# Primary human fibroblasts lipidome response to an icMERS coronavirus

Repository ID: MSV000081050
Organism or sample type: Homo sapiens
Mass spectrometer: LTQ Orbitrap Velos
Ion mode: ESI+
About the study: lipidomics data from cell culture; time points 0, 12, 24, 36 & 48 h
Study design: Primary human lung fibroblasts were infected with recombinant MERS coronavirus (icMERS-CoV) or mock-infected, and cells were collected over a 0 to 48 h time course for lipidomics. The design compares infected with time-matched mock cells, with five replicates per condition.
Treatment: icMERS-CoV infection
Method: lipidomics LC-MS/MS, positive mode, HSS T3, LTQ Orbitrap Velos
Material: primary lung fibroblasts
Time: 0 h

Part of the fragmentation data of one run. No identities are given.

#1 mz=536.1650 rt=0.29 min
> 40 %: [415.036 / 299.062 / 281.051 / 149.045]
10–40 %: [359.028 / 344.978 / 221.085]
≤ 10 %: [393.772 / 341.015 / 328.997 / 223.064 / 181.094 / 164.911 / 150.851 / 147.066 / 144.008 / 122.990]

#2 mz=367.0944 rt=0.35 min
> 40 %: [340.131 / 308.961]
10–40 %: [349.331 / 348.696 / 331.135 / 325.379 / 323.330 / 303.245 / 277.119 / 205.232]
≤ 10 %: [361.672 / 359.077 / 326.190 / 323.994 / 306.990 / 290.079 / 251.214 / 237.299 / 229.140 / 183.216 / 176.932 / 161.113 / 137.045 / 122.956 / 114.899 / 101.113]

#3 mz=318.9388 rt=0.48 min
> 40 %: [301.017]
10–40 %: [302.180 / 278.913 / 277.098 / 275.134 / 261.032 / 259.171 / 257.076]
≤ 10 %: [292.877 / 276.323 / 255.206 / 223.053 / 217.219 / 207.142 / 175.142 / 157.089 / 150.921 / 102.086]

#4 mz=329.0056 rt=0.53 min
> 40 %: [252.952 / 251.046]
10–40 %: [311.272 / 269.250 / 176.990 / 174.791]
≤ 10 %: [313.188 / 312.233 / 299.183 / 297.218 / 293.065 / 285.948 / 285.117 / 270.267 / 267.070 / 254.998 / 253.841 / 249.929 / 245.097 / 244.011 / 231.031 / 212.075 / 202.904 / 187.202 / 99.008]

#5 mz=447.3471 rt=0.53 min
> 40 %: [431.163 / 289.176]
10–40 %: [430.270 / 402.842 / 391.185 / 307.239 / 140.995]
≤ 10 %: [428.859 / 427.120 / 420.985 / 412.132 / 399.352 / 388.942 / 387.788 / 387.032 / 384.167 / 362.253 / 342.955 / 342.106 / 329.064 / 294.899 / 239.093 / 187.088 / 149.063 / 138.928 / 109.027]

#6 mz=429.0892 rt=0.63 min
> 40 %: [411.356 / 341.083 / 319.059]
10–40 %: [420.452 / 402.132 / 394.292 / 393.353 / 385.122 / 370.999 / 368.942 / 359.055 / 355.011 / 288.247 / 271.205 / 270.203 / 269.071 / 186.120 / 129.897]
≤ 10 %: [411.981 / 386.473 / 384.392 / 372.984 / 316.131 / 306.894 / 236.266 / 208.923 / 152.122 / 148.975]

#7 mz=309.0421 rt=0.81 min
> 40 %: [291.261 / 175.194]
10–40 %: [292.043 / 274.205 / 273.155 / 263.284 / 251.283 / 249.180 / 248.235 / 235.216 / 233.220 / 169.214]
≤ 10 %: [163.054 / 122.949]

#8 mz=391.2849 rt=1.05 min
> 40 %: [279.152 / 148.987]
10–40 %: [261.226 / 167.022 / 113.074 / 71.060]
≤ 10 %: [374.276 / 373.200 / 346.305 / 328.368 / 305.962 / 149.843]

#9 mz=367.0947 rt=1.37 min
> 40 %: [340.157 / 309.125]
10–40 %: [331.142]
≤ 10 %: [348.347 / 333.342 / 325.962 / 322.317 / 294.877 / 275.220 / 263.175 / 169.164 / 137.173 / 122.893 / 119.141]

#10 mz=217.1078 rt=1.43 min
> 40 %: [199.066 / 173.080]
10–40 %: [200.207 / 158.129 / 156.881 / 155.123 / 129.155]
≤ 10 %: [194.056 / 176.944 / 175.961 / 170.981 / 111.058]

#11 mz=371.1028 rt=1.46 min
> 40 %: [355.237 / 259.246]
10–40 %: [268.325 / 241.167 / 146.930 / 129.103]
≤ 10 %: [353.240 / 329.056 / 327.059 / 326.138 / 313.137 / 311.124 / 297.188 / 281.338 / 278.944 / 185.016 / 177.195 / 148.004 / 110.999]

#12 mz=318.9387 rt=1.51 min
> 40 %: [301.042]
10–40 %: [302.191 / 258.959 / 153.010]
≤ 10 %: [299.223 / 276.146 / 271.254 / 256.143 / 214.980 / 208.995 / 158.087 / 137.051]

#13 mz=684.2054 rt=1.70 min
> 40 %: [429.169]
10–40 %: [355.131 / 341.143]
≤ 10 %: [667.135 / 658.827 / 644.667 / 638.369 / 621.087 / 612.937 / 588.123 / 586.447 / 568.807 / 555.894 / 519.400 / 499.318 / 404.184 / 359.005 / 281.021]

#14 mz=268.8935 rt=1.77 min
> 40 %: [237.154 / 233.238 / 223.233 / 186.939 / 169.185 / 153.092 / 127.091]
10–40 %: [225.036 / 199.196 / 195.225 / 188.964 / 129.093]

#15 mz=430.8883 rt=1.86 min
> 40 %: [343.058 / 321.010 / 318.894]
10–40 %: [413.413 / 395.193 / 372.995 / 371.347 / 342.177 / 341.083 / 321.957 / 319.731 / 275.166 / 272.280 / 269.248 / 239.092 / 208.933]
≤ 10 %: [414.174 / 385.234 / 383.040 / 368.263 / 361.437 / 359.947 / 327.099 / 284.997 / 271.322 / 265.325 / 139.120 / 122.862]

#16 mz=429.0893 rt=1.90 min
> 40 %: [341.100 / 318.962]
10–40 %: [371.286 / 359.124 / 270.172]
≤ 10 %: [412.088 / 411.187 / 385.942 / 385.026 / 383.381 / 368.985 / 355.115 / 346.245 / 341.975 / 309.358 / 303.855 / 283.196 / 271.191 / 269.257 / 241.118 / 208.943 / 201.131]

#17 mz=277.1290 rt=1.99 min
> 40 %: [259.132 / 203.043]
10–40 %: [240.975 / 205.127]
≤ 10 %: [261.227 / 244.244 / 232.940 / 228.125 / 216.139 / 138.994]

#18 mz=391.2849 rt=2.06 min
> 40 %: [279.154 / 148.906]
10–40 %: [261.189 / 167.041]
≤ 10 %: [373.344 / 346.352 / 319.983 / 113.121]

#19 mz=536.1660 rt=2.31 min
> 40 %: [415.038 / 299.061 / 281.051 / 149.045]
10–40 %: [359.030 / 344.977 / 223.066 / 221.084]
≤ 10 %: [301.042 / 288.013 / 231.818 / 227.192 / 196.122 / 167.055]

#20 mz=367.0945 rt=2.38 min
> 40 %: [309.140]
10–40 %: [349.257 / 340.097]
≤ 10 %: [352.353 / 339.040 / 331.405 / 323.103 / 310.328 / 285.010 / 268.095 / 259.249 / 189.053 / 177.195 / 174.826 / 155.044]

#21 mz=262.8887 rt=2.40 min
> 40 %: [245.160 / 132.119]
10–40 %: [236.999 / 235.255 / 181.016]
≤ 10 %: [245.788 / 221.954 / 129.067 / 104.939]

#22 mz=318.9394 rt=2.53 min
> 40 %: [301.052]
10–40 %: [302.026 / 273.254 / 261.136 / 239.056 / 191.089 / 123.090]
≤ 10 %: [296.821 / 277.127 / 247.077 / 245.148 / 242.945 / 220.984 / 216.152 / 134.975 / 134.011]

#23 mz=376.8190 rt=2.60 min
> 40 %: [359.114 / 279.054]
10–40 %: [341.161 / 331.344 / 330.094 / 329.252 / 313.210 / 297.296 / 293.360 / 275.171 / 257.071 / 241.298 / 239.133 / 135.058 / 128.085 / 123.005]
≤ 10 %: [314.185 / 263.205 / 202.142 / 195.092 / 171.118 / 159.021 / 148.967 / 140.099 / 112.932]

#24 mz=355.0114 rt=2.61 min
> 40 %: [355.012]
10–40 %: [309.006 / 294.993 / 285.010 / 261.021 / 247.092]
≤ 10 %: [249.068 / 181.201 / 181.140 / 138.901 / 137.970]

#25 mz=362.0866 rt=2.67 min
> 40 %: [136.070]
10–40 %: [317.174 / 299.286]
≤ 10 %: [345.183 / 344.292 / 327.258 / 312.190 / 303.947 / 263.213 / 242.131]

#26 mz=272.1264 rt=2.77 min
> 40 %: [254.124 / 226.097 / 90.008]
10–40 %: [255.222 / 227.152 / 198.168]
≤ 10 %: [252.259 / 244.214 / 240.139 / 237.128 / 236.026 / 218.155 / 212.202 / 208.185 / 197.122 / 196.153 / 190.140 / 174.133 / 170.111 / 169.042 / 168.147 / 156.139 / 154.040 / 149.000 / 142.121 / 141.021 / 132.092 / 98.092]

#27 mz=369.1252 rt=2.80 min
> 40 %: [219.059 / 162.039]
10–40 %: [337.103 / 222.038 / 218.068 / 217.064 / 161.046 / 160.043]
≤ 10 %: [369.130 / 336.109 / 319.092 / 236.053 / 234.059 / 221.046 / 220.043 / 208.097 / 203.082 / 202.033 / 176.071 / 174.039 / 116.071 / 116.033 / 114.037 / 91.054]

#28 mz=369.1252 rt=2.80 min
> 40 %: [162.034]
10–40 %: [337.211 / 208.070 / 161.048 / 160.027]
≤ 10 %: [351.342 / 336.354 / 234.075 / 210.056 / 209.081 / 116.056]

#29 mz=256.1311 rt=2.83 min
> 40 %: [174.149]
10–40 %: [256.131 / 156.138]

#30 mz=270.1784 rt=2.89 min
> 40 %: [252.172]
10–40 %: [234.178 / 210.161 / 206.157]
≤ 10 %: [224.262 / 209.216 / 208.142 / 196.166 / 192.185 / 190.146 / 182.157 / 178.156 / 152.132 / 138.142 / 137.059 / 136.005]
